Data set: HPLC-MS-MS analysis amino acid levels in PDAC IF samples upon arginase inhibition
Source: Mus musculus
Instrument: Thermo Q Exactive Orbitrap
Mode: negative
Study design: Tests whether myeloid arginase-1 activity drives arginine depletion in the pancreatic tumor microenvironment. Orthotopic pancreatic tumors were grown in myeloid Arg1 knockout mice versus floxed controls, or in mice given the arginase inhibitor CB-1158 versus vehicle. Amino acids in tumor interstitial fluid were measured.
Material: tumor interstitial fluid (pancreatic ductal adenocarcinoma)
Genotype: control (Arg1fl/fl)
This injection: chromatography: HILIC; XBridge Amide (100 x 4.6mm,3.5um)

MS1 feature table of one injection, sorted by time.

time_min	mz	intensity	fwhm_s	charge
4.79	299.2594	1.6e4	13	-
4.82	89.0344	2.1e4	13	-
4.82	77.0287	1.8e4	52	-
4.84	163.8405	1.9e4	33	-
4.84	180.0667	1.8e4	24	-
4.84	165.8375	1.7e4	25	-
4.87	201.9817	4.1e4	26	-
4.87	219.9775	2.7e4	46	-
4.87	261.7697	2.3e4	19	-
4.87	369.2287	1.7e4	19	-
4.89	130.9922	6.8e4	34	-
4.89	258.9674	2.1e4	27	-
4.89	140.0354	1.9e4	33	-
4.92	136.8632	2.7e5	31	-
4.92	223.7982	1.1e5	27	-
4.92	121.9441	9.9e4	49	-
4.92	141.0123	8.1e4	28	-
4.92	235.9535	5.3e4	30	-
4.92	225.7959	5.3e4	27	-
4.92	173.8290	5.3e4	33	-
4.92	156.9845	4.4e4	37	-
4.92	162.8662	4.4e4	34	-
4.92	138.8601	4.1e4	31	-
4.92	119.0306	2.7e4	135	-
4.92	272.7755	2.1e4	16	-
4.92	160.8421	1.6e4	21	-
4.92	146.9600	1.5e4	6	-
4.92	311.2229	1.5e4	13	-
4.94	169.8341	4.6e5	31	-
4.94	167.8368	3.6e5	33	-
4.94	119.9470	2.8e5	47	-
4.94	171.8317	2.2e5	31	-
4.94	169.8775	1.5e5	10	-
4.94	158.8710	1.3e5	36	-
4.94	160.8684	1.1e5	36	-
4.94	221.8006	6.8e4	25	-
4.94	256.9707	5.5e4	35	-
4.94	141.0244	3.0e4	30	-
4.94	171.0276	3.0e4	46	-
4.94	112.8960	1.8e4	10	-
4.94	125.0435	1.6e4	22	-
4.97	141.0260	1.6e4	9	-
5.02	191.8583	2.0e4	22	-
5.02	99.0450	2.0e4	53	-
5.04	114.0561	4.9e5	7	-
5.04	114.9363	4.1e5	7	-
5.04	383.0028	3.4e4	19	-
5.04	208.9756	3.1e4	31	-
5.04	119.0315	2.1e4	22	-
5.04	89.0376	2.0e4	22	-
5.04	240.1686	2.0e4	21	-
5.07	209.9892	2.7e5	33	1
5.07	141.0114	7.8e4	34	-
5.07	96.9220	2.1e4	18	-
5.07	157.0057	1.8e4	46	-
5.09	92.9280	1.7e5	51	-
5.09	94.9251	9.5e4	57	-
5.09	210.9900	3.4e4	22	-
5.12	208.9941	2.6e4	24	-
5.12	212.9873	2.1e4	15	-
5.12	236.9529	1.6e4	22	-
5.12	186.1137	1.6e4	43	-
5.14	73.0296	5.2e5	230	-
5.14	158.9119	4.9e5	52	-
5.14	160.9115	4.8e5	52	-
5.14	114.9363	3.3e5	13	-
5.14	209.9491	3.0e5	15	1
5.14	167.8777	2.3e5	30	-
5.14	169.8776	1.9e5	21	-
5.14	347.0259	8.9e4	22	-
5.14	199.8050	6.4e4	22	-
5.14	171.8744	6.4e4	31	-
5.14	237.1497	4.5e4	17	-
5.14	109.0043	3.9e4	138	-
5.14	194.9059	3.1e4	24	-
5.14	208.9962	3.0e4	27	-
5.14	182.9301	2.6e4	21	-
5.14	189.8615	2.3e4	22	-
5.14	255.8220	1.8e4	13	-
5.14	174.0126	1.5e4	22	-
5.17	158.9391	4.2e5	28	-
5.17	116.9286	3.7e5	64	-
5.17	135.9210	2.1e5	43	-
5.17	132.9003	1.9e5	25	-
5.17	195.8109	1.2e5	21	-
5.17	284.9923	4.8e4	27	-
5.17	105.9604	4.0e4	50	-
5.17	94.0298	2.9e4	53	-
5.17	196.8533	1.8e4	22	-
5.17	218.8764	1.7e4	12	-
5.17	166.0227	1.5e4	15	-
5.19	135.8948	4.8e5	22	1
5.19	197.8080	1.5e5	22	-
5.19	256.9775	9.6e4	21	-
5.19	160.9354	7.6e4	19	-
5.19	159.9393	5.9e4	24	-
5.19	111.9614	3.3e4	21	-
5.19	138.8901	3.3e4	27	-
5.19	263.0160	3.3e4	15	-
5.19	112.9716	2.5e4	43	-
